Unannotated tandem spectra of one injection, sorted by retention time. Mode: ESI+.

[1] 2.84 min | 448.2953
414.3403 ... 100
286.2449 ... 25
97.0224 ... 24
253.1986 ... 21
161.1318 ... 16
415.3456 ... 15
107.0454 ... 13
122.1107 ... 13
109.0310 ... 12
313.1565 ... 12
124.1124 ... 11
389.8903 ... 11
119.0865 ... 10
273.1462 ... 9
123.1151 ... 9
271.2032 ... 9
169.0268 ... 9
249.0256 ... 8
265.0613 ... 8
387.3519 ... 8
326.1944 ... 8
320.8069 ... 8
279.0604 ... 7
261.0387 ... 7
201.0300 ... 6
237.0318 ... 6
396.3249 ... 6
287.2471 ... 5

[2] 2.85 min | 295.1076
97.0258 ... 100
115.0388 ... 86
133.0504 ... 22
127.0365 ... 20
99.0419 ... 11
103.0355 ... 8
109.0256 ... 8
85.0242 ... 7
125.0232 ... 4
109.0999 ... 4
98.0312 ... 3
145.0593 ... 3
241.0780 ... 3
223.2030 ... 2
116.0408 ... 2

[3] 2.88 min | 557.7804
527.7654 ... 100
528.2684 ... 51
457.2073 ... 42
557.7775 ... 26
528.7686 ... 20
457.7130 ... 14
519.2543 ... 9
513.2538 ... 8
536.7563 ... 7
519.7571 ... 6
458.2101 ... 5
470.7317 ... 5
537.2587 ... 4
513.7533 ... 4
529.2704 ... 4
548.7637 ... 4
518.7600 ... 4
414.3359 ... 4
474.3577 ... 3
499.2363 ... 3
549.2697 ... 2
514.2560 ... 2
471.2364 ... 2
161.1330 ... 2
389.7086 ... 2
255.2109 ... 2
149.0956 ... 1
145.0503 ... 1

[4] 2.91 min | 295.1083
97.0253 ... 100
115.0398 ... 87
133.0475 ... 13
85.0229 ... 10
127.0376 ... 7
99.0406 ... 5
111.0392 ... 4
116.0430 ... 4
241.0665 ... 4
145.0470 ... 4
103.0369 ... 3
112.1126 ... 3
101.0221 ... 3
137.0655 ... 2

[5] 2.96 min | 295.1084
97.0250 ... 100
115.0382 ... 96
133.0497 ... 15
103.0393 ... 14
109.0284 ... 13
145.0518 ... 11
241.0758 ... 11
85.0268 ... 7
127.0408 ... 6
99.0324 ... 6
116.0449 ... 6
235.0860 ... 5
98.0293 ... 5
113.0498 ... 5
133.9731 ... 5
117.0193 ... 3

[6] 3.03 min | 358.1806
255.2118 ... 100
242.0569 ... 91
273.2221 ... 68
261.0312 ... 68
219.0179 ... 49
237.0308 ... 48
161.1354 ... 46
191.0404 ... 45
279.0443 ... 40
201.0074 ... 38
257.0602 ... 37
263.0610 ... 36
316.2633 ... 32
326.6924 ... 30
256.2143 ... 28
329.0828 ... 25
285.0322 ... 24
173.1303 ... 23
308.0831 ... 23
338.0891 ... 22
321.0508 ... 21
251.0591 ... 21
248.0599 ... 20
98.9687 ... 18
177.0064 ... 18
272.0761 ... 18
97.0217 ... 16
213.0033 ... 16

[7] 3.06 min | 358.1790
255.2130 ... 100
219.0181 ... 66
261.0325 ... 56
248.0600 ... 44
201.0072 ... 38
273.2229 ... 37
237.0307 ... 34
161.1370 ... 33
279.0426 ... 33
329.0856 ... 32
191.0409 ... 32
242.0573 ... 29
98.9722 ... 25
345.0515 ... 24
338.0850 ... 24
326.6883 ... 23
327.1951 ... 22
316.2624 ... 22
257.0575 ... 21
182.0405 ... 18
308.0853 ... 17
321.0497 ... 17
310.7952 ... 17
107.0850 ... 16
233.0556 ... 16
317.6860 ... 16
97.0262 ... 16
147.1189 ... 16

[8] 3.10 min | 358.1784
219.0184 ... 100
242.0553 ... 68
161.1345 ... 58
255.2109 ... 56
261.0347 ... 55
358.1799 ... 51
279.0430 ... 49
257.0676 ... 48
273.2265 ... 44
237.0249 ... 42
263.0608 ... 41
329.0837 ... 36
243.0245 ... 32
315.2296 ... 31
319.0840 ... 30
291.0338 ... 29
251.0558 ... 28
310.7921 ... 28
330.2783 ... 27
262.0451 ... 27
326.6903 ... 27
248.0602 ... 25
149.0257 ... 24
316.2628 ... 24
256.2159 ... 24
338.0930 ... 23
146.0162 ... 22
143.0040 ... 22

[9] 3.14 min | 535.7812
535.7804 ... 100
430.3734 ... 5
457.2074 ... 4
526.7720 ... 3
457.7124 ... 2
527.2691 ... 2
527.7664 ... 2
255.2249 ... 1
145.0466 ... 1
431.3784 ... 1
330.0974 ... 1
416.3564 ... 1
161.1362 ... 1
528.7726 ... 1
479.1514 ... 1
471.2351 ... 1
213.1630 ... 1
499.2318 ... 1
133.0528 ... 1
485.2298 ... 1
166.0400 ... 1
273.2267 ... 1
114.0921 ... 1
241.0768 ... 1
369.1413 ... 1
469.7596 ... 1

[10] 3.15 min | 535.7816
535.7788 ... 100
457.2086 ... 6
527.2698 ... 4
457.7087 ... 3
526.7673 ... 3
430.3648 ... 3
431.3715 ... 3
527.7831 ... 3
241.0866 ... 3
161.1318 ... 2
528.2535 ... 2
416.3662 ... 2
127.0393 ... 2
458.2118 ... 2
255.2114 ... 1
499.2496 ... 1
435.2750 ... 1
133.0636 ... 1
377.2191 ... 1
273.2281 ... 1
329.0789 ... 1
470.2629 ... 1
434.1480 ... 1
506.7225 ... 1
439.1629 ... 1
525.7603 ... 1
519.2784 ... 1
274.2252 ... 1

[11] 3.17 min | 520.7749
520.7734 ... 100
416.3544 ... 27
417.3519 ... 12
512.2615 ... 8
449.2057 ... 7
449.7087 ... 5
255.2169 ... 4
97.0280 ... 3
273.2193 ... 3
511.7698 ... 3
249.1604 ... 2
290.8277 ... 2
414.8210 ... 2
512.7543 ... 2
217.1555 ... 2
390.9986 ... 2
191.0411 ... 2
465.2660 ... 2
454.7525 ... 2
391.8688 ... 2
98.0296 ... 2
127.0319 ... 2
404.1534 ... 2
295.1704 ... 2
450.2186 ... 2
430.1999 ... 1
435.2806 ... 1

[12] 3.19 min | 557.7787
527.7661 ... 100
528.2662 ... 66
457.2096 ... 47
528.7691 ... 36
536.7560 ... 31
457.7116 ... 27
557.7772 ... 26
537.2588 ... 25
470.7284 ... 15
519.2546 ... 15
518.7591 ... 14
499.2314 ... 12
513.7491 ... 10
529.2661 ... 9
513.2565 ... 8
201.0079 ... 8
317.6877 ... 7
519.7433 ... 7
471.7275 ... 6
149.0927 ... 6
414.3411 ... 6
145.0472 ... 6
471.2333 ... 6
520.7708 ... 5
548.7709 ... 5
458.2081 ... 5
514.2262 ... 5
510.7379 ... 5

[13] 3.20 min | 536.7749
536.7712 ... 100
527.7621 ... 21
528.2659 ... 10
457.2130 ... 6
432.3416 ... 5
457.7134 ... 5
519.7675 ... 3
528.7625 ... 3
526.7859 ... 3
458.2093 ... 3
535.2636 ... 3
519.2715 ... 2
140.1096 ... 2
255.2153 ... 2
185.0360 ... 2
527.2755 ... 2
534.2964 ... 2
145.0494 ... 2
253.2218 ... 2
416.3513 ... 2
273.2242 ... 1
376.1799 ... 1
520.2512 ... 1
312.6715 ... 1
509.5840 ... 1
114.0963 ... 1
143.0884 ... 1
424.7205 ... 1

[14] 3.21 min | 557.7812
527.7623 ... 100
528.2659 ... 63
457.2066 ... 35
528.7723 ... 31
557.7817 ... 20
536.7597 ... 19
457.7138 ... 15
519.2572 ... 10
470.7355 ... 10
518.7678 ... 8
499.7368 ... 7
529.2651 ... 7
513.2542 ... 6
537.2542 ... 6
471.2427 ... 5
548.7604 ... 5
499.2280 ... 4
458.2175 ... 4
537.7595 ... 4
519.7499 ... 4
255.2055 ... 4
237.0238 ... 4
513.7479 ... 4
131.0897 ... 3
133.0472 ... 3
390.1973 ... 3
149.0980 ... 3
474.3612 ... 3

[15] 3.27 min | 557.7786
527.7690 ... 100
528.2698 ... 61
457.2095 ... 45
557.7814 ... 32
536.7598 ... 29
528.7678 ... 29
457.7091 ... 19
529.2722 ... 16
537.2556 ... 16
519.2542 ... 12
513.2497 ... 11
519.7618 ... 9
470.7316 ... 9
471.2344 ... 9
458.2054 ... 8
548.7745 ... 6
514.2535 ... 6
518.7665 ... 6
389.7109 ... 5
371.7180 ... 5
414.3389 ... 5
145.1011 ... 5
327.1996 ... 4
513.7653 ... 4
161.1358 ... 4
520.2577 ... 4
140.1075 ... 3
163.1124 ... 3

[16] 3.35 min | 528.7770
528.7740 ... 100
457.2087 ... 6
519.7672 ... 4
520.2650 ... 4
457.7077 ... 4
416.3518 ... 2
161.1297 ... 1
520.7657 ... 1
417.3497 ... 1
126.1246 ... 1
145.0491 ... 1
255.2134 ... 1
458.2222 ... 1

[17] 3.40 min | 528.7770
528.7748 ... 100
457.2069 ... 6
519.7697 ... 5
457.7088 ... 3
520.2687 ... 3
520.7656 ... 3
161.1317 ... 2
416.3556 ... 2
462.7610 ... 1
458.2094 ... 1
126.1330 ... 1
417.3588 ... 1
147.1196 ... 1
255.2091 ... 1
115.0371 ... 1
521.2663 ... 1
458.7060 ... 1
456.2043 ... 1
97.0603 ... 1

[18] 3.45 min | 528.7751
528.7744 ... 100
457.2047 ... 8
520.2626 ... 5
519.7664 ... 4
457.7133 ... 3
416.3504 ... 3
520.7619 ... 2
255.2131 ... 1
458.2166 ... 1
417.3591 ... 1
161.1339 ... 1
329.0813 ... 1
115.0398 ... 1
121.0955 ... 1
462.7557 ... 1
126.1320 ... 1
493.4406 ... 1

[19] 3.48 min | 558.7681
527.7635 ... 100
528.2643 ... 41
457.2037 ... 37
536.7507 ... 33
528.7650 ... 31
457.7090 ... 30
529.2729 ... 25
537.7628 ... 15
526.7706 ... 13
518.7495 ... 12
537.2623 ... 11
389.7087 ... 9
500.2465 ... 9
548.7822 ... 9
519.7638 ... 8
470.7269 ... 8
458.2042 ... 7
471.2497 ... 7
344.4013 ... 7
161.1316 ... 7
519.2551 ... 6
170.9964 ... 6
450.8860 ... 6
458.7026 ... 6
526.2390 ... 6
350.0076 ... 6
143.1035 ... 6
471.4597 ... 6

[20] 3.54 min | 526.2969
457.2004 ... 100
416.3522 ... 74
519.7621 ... 64
520.2502 ... 60
457.7157 ... 44
417.3522 ... 28
329.0782 ... 24
520.7545 ... 24
462.7524 ... 24
463.2462 ... 23
161.1321 ... 18
435.2812 ... 18
145.0469 ... 17
147.1118 ... 16
277.2062 ... 16
127.0410 ... 15
353.2309 ... 15
511.2558 ... 15
273.2216 ... 14
287.9319 ... 14
306.1229 ... 13
458.2056 ... 13
193.0107 ... 13
369.2066 ... 12
438.7325 ... 12
387.1996 ... 12
293.1209 ... 11
499.2298 ... 11

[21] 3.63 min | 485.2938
412.2842 ... 100
337.2556 ... 52
413.2860 ... 33
430.2952 ... 27
319.2485 ... 16
338.2604 ... 14
209.1320 ... 8
414.2888 ... 8
227.1482 ... 7
320.2456 ... 5
199.1525 ... 5
339.2466 ... 4
159.1133 ... 4
470.2863 ... 4
225.1646 ... 4
431.3003 ... 3
119.0823 ... 3
197.1334 ... 3
213.1806 ... 3
237.1681 ... 3
304.1921 ... 3
266.1854 ... 3
309.2605 ... 3
483.2466 ... 3
306.2019 ... 2
240.1179 ... 2
257.1902 ... 2
147.1152 ... 2

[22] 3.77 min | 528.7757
528.7733 ... 100
457.7096 ... 4
520.2673 ... 4
457.2057 ... 3
520.7653 ... 3
519.7838 ... 2
416.3498 ... 1
255.2153 ... 1
127.0412 ... 1
135.1196 ... 1
521.2706 ... 1
392.4748 ... 1
326.0101 ... 1
448.2375 ... 1
485.2344 ... 1
352.9719 ... 1
207.0830 ... 1
447.7518 ... 1
115.0454 ... 1
383.8470 ... 1
349.0977 ... 1
458.2079 ... 1
171.1177 ... 1
133.0712 ... 1
308.0869 ... 1
256.2171 ... 1
526.2651 ... 1
126.1336 ... 1

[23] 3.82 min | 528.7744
528.7740 ... 100
457.2061 ... 9
519.7609 ... 5
457.7113 ... 3
520.2743 ... 3
416.3640 ... 3
463.2639 ... 2
458.7036 ... 1
520.7682 ... 1
127.0341 ... 1
255.2142 ... 1
349.2402 ... 1
446.4986 ... 1
161.1382 ... 1
458.1986 ... 1
521.2744 ... 1
125.0889 ... 1
275.2130 ... 1
458.3487 ... 1
494.8303 ... 1
273.2090 ... 1
511.2775 ... 1
519.2118 ... 1
133.1012 ... 1
241.0724 ... 1
265.1115 ... 1
429.2812 ... 1

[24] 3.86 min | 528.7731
528.7746 ... 100
457.2058 ... 6
520.2601 ... 5
519.7720 ... 5
457.7034 ... 2
458.2081 ... 2
416.3457 ... 2
329.0927 ... 2
304.0495 ... 1
347.0927 ... 1
363.0797 ... 1
417.3527 ... 1
161.1449 ... 1
384.7471 ... 1
255.2203 ... 1
521.2419 ... 1
463.2519 ... 1
526.3058 ... 1
520.7654 ... 1
435.2691 ... 1
437.0797 ... 1
445.2469 ... 1
469.1463 ... 1
511.2357 ... 1
105.0756 ... 1
521.7815 ... 1
527.2231 ... 1
290.0642 ... 1

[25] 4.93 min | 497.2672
337.2747 ... 100
457.2342 ... 81
473.1939 ... 58
474.2016 ... 15
338.2784 ... 14
455.1832 ... 14
184.0762 ... 10
359.2610 ... 9
120.9629 ... 8
164.0065 ... 8
458.2344 ... 8
475.1970 ... 7
494.3232 ... 7
341.1602 ... 6
413.1696 ... 6
319.2033 ... 5
133.0997 ... 4
491.2134 ... 4
104.1044 ... 4
311.2639 ... 4
263.2438 ... 4
351.9864 ... 4
456.1947 ... 3
118.9195 ... 3
419.1804 ... 3
137.1277 ... 3
250.0969 ... 3
406.2447 ... 3

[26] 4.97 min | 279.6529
125.0005 ... 100
184.0744 ... 69
240.1038 ... 50
104.1039 ... 43
112.9880 ... 28
216.9836 ... 19
136.9314 ... 17
172.9552 ... 15
110.9768 ... 14
241.1064 ... 13
180.9640 ... 11
162.9463 ... 11
146.9986 ... 11
167.0359 ... 11
190.9674 ... 10
239.0985 ... 9
152.0389 ... 9
98.9830 ... 9
131.0016 ... 9
198.9781 ... 8
250.1084 ... 7
154.9428 ... 7
181.9680 ... 7
202.9697 ... 7
128.9824 ... 7
181.0289 ... 7
208.9767 ... 7
118.9185 ... 7

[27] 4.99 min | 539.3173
483.2470 ... 100
337.2762 ... 47
537.3024 ... 35
539.3145 ... 13
146.9811 ... 11
240.1040 ... 9
484.2478 ... 8
359.2542 ... 8
338.2783 ... 5
184.0751 ... 5
371.1824 ... 5
536.7953 ... 4
104.1062 ... 3
95.0809 ... 3
371.6823 ... 3
212.0550 ... 3
509.7801 ... 3
510.2782 ... 2
537.8114 ... 2
473.1985 ... 2
263.2406 ... 2
499.2152 ... 2
368.6836 ... 2
109.0997 ... 2
399.1984 ... 2
317.1784 ... 1
133.1115 ... 1
502.2768 ... 1

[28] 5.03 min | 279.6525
124.9980 ... 100
190.9658 ... 87
240.0996 ... 83
107.0870 ... 79
172.9541 ... 78
154.9414 ... 63
184.0725 ... 55
216.9809 ... 47
210.9625 ... 43
149.0124 ... 40
136.9295 ... 39
118.9168 ... 34
228.9767 ... 33
208.9703 ... 31
105.0667 ... 31
246.9813 ... 30
93.0666 ... 26
109.0996 ... 25
139.0357 ... 24
112.9931 ... 21
167.0185 ... 21
210.0931 ... 20
189.0459 ... 20
97.9624 ... 19
198.9685 ... 19
104.1051 ... 18
108.0859 ... 17
130.9997 ... 17

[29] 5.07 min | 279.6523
184.0778 ... 100
104.1057 ... 92
125.0003 ... 58
162.9478 ... 50
112.9905 ... 43
216.9824 ... 41
210.9680 ... 29
167.0236 ... 28
154.9466 ... 26
241.1163 ... 21
180.9563 ... 20
172.9530 ... 19
198.9688 ... 19
217.9924 ... 18
240.1030 ... 16
139.0321 ... 16
149.0103 ... 16
136.9314 ... 15
150.0398 ... 15
190.9588 ... 15
163.0190 ... 13
118.9178 ... 12
228.9883 ... 12
236.9867 ... 12
192.9579 ... 12
98.9807 ... 11
119.0447 ... 10
273.0092 ... 10

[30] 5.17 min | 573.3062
573.3022 ... 100
409.2564 ... 83
410.2594 ... 16
411.2558 ... 5
571.2884 ... 3
407.2469 ... 2
291.1942 ... 2
455.2313 ... 1
173.0869 ... 1
122.1036 ... 1
413.1478 ... 1
388.7330 ... 1
408.2498 ... 1
347.2182 ... 1
490.2885 ... 1
570.4885 ... 1

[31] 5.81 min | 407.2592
113.0002 ... 100
169.0272 ... 54
327.1854 ... 14
343.1846 ... 10
243.1599 ... 10
355.2513 ... 8
97.9603 ... 8
194.9675 ... 5

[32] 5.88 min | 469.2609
305.2118 ... 100
469.2554 ... 100
306.2102 ... 11
134.9862 ... 4
342.3109 ... 4
368.7859 ... 4
337.2624 ... 3
313.2294 ... 3

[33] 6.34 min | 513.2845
513.2828 ... 100
349.2375 ... 91
350.2410 ... 12
253.1202 ... 5
369.3407 ... 5
381.2798 ... 5
313.3048 ... 5
316.2094 ... 5
511.4001 ... 4
419.9518 ... 3
222.0228 ... 2
255.1577 ... 2
510.3476 ... 2

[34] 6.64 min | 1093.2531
1093.2439 ... 100
1063.3373 ... 2
1090.4572 ... 2
1087.3090 ... 2
1081.4987 ... 2
1087.8882 ... 2
1091.6655 ... 2
1078.1405 ... 2
1051.7826 ... 2
1013.3201 ... 2
1089.4240 ... 2

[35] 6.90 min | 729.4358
277.1802 ... 100
137.0609 ... 40
613.4436 ... 35
278.1859 ... 29
249.1880 ... 18
614.4534 ... 15
203.1785 ... 11
597.4874 ... 11
231.1740 ... 11
184.0758 ... 9
351.2185 ... 9
337.2773 ... 8
619.4694 ... 8
134.9858 ... 7
119.0778 ... 7
250.1861 ... 6
232.1877 ... 6
295.1974 ... 6
223.1493 ... 6
93.0634 ... 5
241.1465 ... 5
352.2166 ... 5
263.2361 ... 5
598.4954 ... 5
453.2493 ... 5
727.4242 ... 5
109.0640 ... 4
111.0456 ... 4

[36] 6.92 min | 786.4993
277.1820 ... 100
184.0752 ... 93
613.4420 ... 64
137.0612 ... 44
278.1852 ... 32
249.1850 ... 26
614.4487 ... 24
231.1764 ... 16
295.2000 ... 15
645.4778 ... 14
320.2238 ... 14
203.1837 ... 12
125.0020 ... 10
337.2752 ... 9
615.4537 ... 9
250.1888 ... 8
646.4818 ... 8
124.1191 ... 7
338.2746 ... 7
603.5485 ... 7
111.0424 ... 7
306.2856 ... 6
263.2428 ... 6
193.1230 ... 6
347.1236 ... 5
575.5049 ... 5
135.1144 ... 5
647.4780 ... 5

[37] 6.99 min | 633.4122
521.4128 ... 100
522.4212 ... 40
337.2750 ... 32
121.0986 ... 13
95.0805 ... 13
97.0597 ... 13
263.2338 ... 11
295.2226 ... 11
519.4089 ... 11
112.9991 ... 9
447.3688 ... 9
241.1690 ... 9
631.4232 ... 9
109.0964 ... 8
523.4344 ... 8
338.2681 ... 8
242.1913 ... 8
237.2215 ... 7
107.0755 ... 7
520.3994 ... 6
223.1278 ... 6
169.0227 ... 6
163.1378 ... 6
277.2511 ... 5
477.3579 ... 5
264.2414 ... 5

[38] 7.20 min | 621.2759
561.5875 ... 100
562.5950 ... 41
593.6344 ... 41
533.5778 ... 23
594.6366 ... 18
534.5814 ... 13
540.3325 ... 11
475.4998 ... 9
563.5995 ... 9
589.6028 ... 8
501.5291 ... 6
446.4766 ... 5
558.3564 ... 5
474.4919 ... 5
217.2146 ... 4
590.5978 ... 4
478.2852 ... 4
476.5114 ... 4
473.4957 ... 4
447.4879 ... 4
394.2083 ... 4
461.4842 ... 3
476.2760 ... 3
290.1232 ... 3
414.2298 ... 3
488.5157 ... 3
451.5061 ... 3
565.6166 ... 3

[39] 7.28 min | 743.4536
277.1817 ... 100
137.0609 ... 59
613.4421 ... 35
614.4443 ... 24
249.1852 ... 23
231.1773 ... 22
278.1856 ... 19
337.2782 ... 10
138.0607 ... 8
260.2417 ... 7
295.1973 ... 7
203.1797 ... 7
95.0828 ... 6
306.2807 ... 6
351.2152 ... 5
111.0397 ... 5
250.1862 ... 5
213.1636 ... 4
221.1878 ... 4
232.1823 ... 4
263.2354 ... 4
575.4962 ... 4
113.0029 ... 4
615.4607 ... 3
147.1147 ... 3
107.0829 ... 3
137.1294 ... 3
161.0960 ... 3

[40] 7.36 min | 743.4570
277.1830 ... 100
137.0616 ... 54
306.2815 ... 37
613.4467 ... 27
249.1861 ... 26
337.2717 ... 24
575.4982 ... 23
95.0791 ... 20
231.1753 ... 17
184.0772 ... 14
307.2865 ... 14
150.0957 ... 12
351.2106 ... 12
260.2379 ... 11
614.4509 ... 11
308.2926 ... 11
278.1895 ... 10
313.2783 ... 10
111.0458 ... 9
221.1973 ... 9
338.2772 ... 9
573.4846 ... 9
601.5115 ... 9
406.3211 ... 9
275.2015 ... 8
576.5147 ... 8
382.3022 ... 8
169.0245 ... 8

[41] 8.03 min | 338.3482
338.3433 ... 100
303.3060 ... 65
321.3159 ... 60
107.0848 ... 40
97.0957 ... 33
100.0740 ... 31
296.3275 ... 25
121.1009 ... 25
111.0839 ... 24
95.0826 ... 22
114.0908 ... 21
304.3067 ... 21
109.0987 ... 21
93.0662 ... 21
135.1164 ... 17
322.3238 ... 16
125.0961 ... 15
247.2439 ... 11
282.2815 ... 11
320.3336 ... 11
297.3300 ... 9
139.1099 ... 8
279.2678 ... 8
149.1343 ... 7
91.0522 ... 7
268.2667 ... 7
219.2118 ... 7
128.1086 ... 7

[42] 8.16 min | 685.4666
575.5019 ... 100
685.4659 ... 66
349.2006 ... 39
405.2223 ... 32
576.5045 ... 31
337.2784 ... 17
573.4813 ... 16
95.0823 ... 14
574.4927 ... 14
571.4699 ... 12
121.1036 ... 11
263.2380 ... 10
350.2041 ... 9
314.2769 ... 8
113.0012 ... 8
313.2831 ... 8
332.2787 ... 8
109.1010 ... 7
331.2673 ... 6
239.2400 ... 6
93.0685 ... 6
277.1817 ... 6
336.2529 ... 5
572.4257 ... 5
340.2859 ... 4
551.5032 ... 4
577.5162 ... 4
317.2424 ... 4

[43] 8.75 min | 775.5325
775.5319 ... 100
519.2924 ... 37
497.3049 ... 23
520.2922 ... 17
603.5190 ... 16
341.1508 ... 6
314.3026 ... 6
498.3088 ... 6
521.2919 ... 5
601.5201 ... 5
665.4662 ... 4
604.5391 ... 4

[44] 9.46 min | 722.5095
495.2674 ... 100
551.3279 ... 87
685.4374 ... 49
439.2036 ... 36
496.2708 ... 30
607.3931 ... 24
552.3398 ... 22
608.3934 ... 18
686.4449 ... 15
497.2678 ... 14
440.2044 ... 12
383.1420 ... 11
663.4464 ... 7
553.3379 ... 6
384.1443 ... 6
609.4009 ... 5
687.4363 ... 4
720.4638 ... 4
498.2784 ... 3
307.1172 ... 3
327.0881 ... 3
441.1998 ... 2

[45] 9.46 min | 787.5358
124.0867 ... 100
123.0927 ... 30
495.2694 ... 26
122.0953 ... 26
551.3259 ... 22
496.2724 ... 14
439.2060 ... 12
607.3840 ... 12
552.3350 ... 10
125.0865 ... 8
497.2702 ... 7
608.3954 ... 7
553.3394 ... 7
383.1444 ... 6
130.1607 ... 5
440.2211 ... 4
107.0573 ... 4
101.0670 ... 3
664.4545 ... 3
609.4236 ... 3
327.0891 ... 2
126.0863 ... 2
325.2137 ... 2
127.0971 ... 2

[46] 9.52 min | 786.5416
124.0863 ... 100
122.0938 ... 26
551.3312 ... 16
495.2667 ... 15
439.1922 ... 13
552.3388 ... 12
123.0970 ... 10
125.0894 ... 10
607.3887 ... 6
608.3978 ... 5
496.2676 ... 4
675.4033 ... 4
676.4154 ... 4
440.2105 ... 4
664.4655 ... 3
553.3293 ... 3
327.0787 ... 3
657.4293 ... 2
609.3981 ... 2
663.4509 ... 2

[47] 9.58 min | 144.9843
121.9657 ... 100
123.9657 ... 43
131.9616 ... 24
103.9566 ... 15
133.9616 ... 7
105.9517 ... 5
122.9701 ... 3

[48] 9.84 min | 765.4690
525.3561 ... 100
526.3529 ... 23
637.3505 ... 16
638.3469 ... 12
134.9825 ... 11
527.3704 ... 11
654.4957 ... 9
554.6013 ... 9
565.3961 ... 9
105.0695 ... 8
297.2555 ... 8
589.2485 ... 7
703.6925 ... 7
543.3633 ... 7
653.4598 ... 6
763.5518 ... 6
469.3807 ... 6
566.4223 ... 6
597.4921 ... 6
107.0881 ... 6
343.1731 ... 5
357.1141 ... 5
651.4621 ... 5
136.9886 ... 5

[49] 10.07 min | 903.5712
520.2461 ... 100
492.2538 ... 60
460.2259 ... 60
606.2841 ... 49
519.2408 ... 45
521.2479 ... 28
505.2254 ... 26
461.2312 ... 24
607.2858 ... 21
635.2870 ... 19
886.5582 ... 19
548.2756 ... 17
593.2739 ... 16
459.2209 ... 13
575.2692 ... 13
493.2581 ... 12
533.2520 ... 11
903.5680 ... 10
506.2295 ... 10
887.5638 ... 10
636.2916 ... 10
547.2702 ... 10
515.2471 ... 8
703.3556 ... 8
885.5516 ... 8
549.2812 ... 7
473.2365 ... 7
594.2756 ... 6

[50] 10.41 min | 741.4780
541.3902 ... 100
134.9826 ... 48
573.4997 ... 38
501.2662 ... 32
653.3795 ... 32
542.3933 ... 28
429.2411 ... 25
629.4886 ... 24
233.0191 ... 23
574.4912 ... 22
611.4739 ... 22
367.2841 ... 22
575.5050 ... 20
627.4754 ... 19
630.4994 ... 19
654.3889 ... 18
305.0424 ... 17
317.1176 ... 16
501.3678 ... 15
581.4087 ... 14
612.4653 ... 14
613.3690 ... 13
171.0638 ... 13
543.4091 ... 11
605.5532 ... 10
319.0560 ... 10
430.2461 ... 10
576.5126 ... 10

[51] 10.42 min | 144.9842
121.9665 ... 100
123.9654 ... 45
103.9541 ... 28
131.9633 ... 23
122.9706 ... 10
133.9604 ... 10
132.9576 ... 4

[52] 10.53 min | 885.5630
885.5615 ... 100
825.5363 ... 11
826.5409 ... 6
459.2216 ... 6
575.2693 ... 4
460.2278 ... 4
473.2401 ... 3
515.2457 ... 3
461.2360 ... 2
547.2690 ... 2
487.2509 ... 2
516.2559 ... 2
519.2402 ... 2
576.2728 ... 2
520.2496 ... 1
827.5407 ... 1
488.2530 ... 1
462.2436 ... 1
593.2820 ... 1
592.2576 ... 1
517.2557 ... 1
505.2411 ... 1
548.2700 ... 1
474.2416 ... 1
492.2619 ... 1
533.2580 ... 1
433.2359 ... 1
857.5530 ... 1

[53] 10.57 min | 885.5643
885.5590 ... 100
825.5392 ... 14
575.2663 ... 7
459.2274 ... 7
826.5404 ... 5
473.2399 ... 4
460.2335 ... 4
827.5483 ... 4
515.2487 ... 4
461.2265 ... 3
516.2519 ... 3
576.2800 ... 2
487.2549 ... 2
519.2491 ... 2
533.2512 ... 2
547.2843 ... 2
593.2803 ... 2
520.2406 ... 1
474.2420 ... 1
855.5322 ... 1
828.5511 ... 1
462.2444 ... 1
535.2582 ... 1
492.2495 ... 1
857.6237 ... 1
853.5347 ... 1
592.2517 ... 1
531.2327 ... 1

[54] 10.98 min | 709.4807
597.4752 ... 100
575.4976 ... 78
595.4661 ... 67
134.9811 ... 63
573.4884 ... 51
599.4952 ... 48
596.4708 ... 44
576.5014 ... 33
574.4824 ... 29
598.4864 ... 25
577.5087 ... 22
95.0784 ... 20
263.2350 ... 15
707.4666 ... 15
451.2159 ... 14
429.2314 ... 14
453.2368 ... 14
261.2176 ... 13
93.0692 ... 13
135.9796 ... 12
617.5203 ... 11
335.2589 ... 11
430.2438 ... 11
454.2281 ... 11
613.4656 ... 10
447.2496 ... 9
337.2751 ... 9
121.0950 ... 8

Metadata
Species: Solanum lycopersicum
Instrument: micrOTOF-Q II
Study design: Untargeted LC-MS/MS metabolomics of dissected aerial tissues of nightshade plants (tomato, pepper, bluewitch nightshade) to map metabolite distribution across plant parts for 3D ion maps. Tissue types such as leaf, stem, flower and fruit are compared.
This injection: extract: ethyl acetate:methanol:water 2:2:1; material: fruit
Dataset: 3D Nightshades MTQ
Accession: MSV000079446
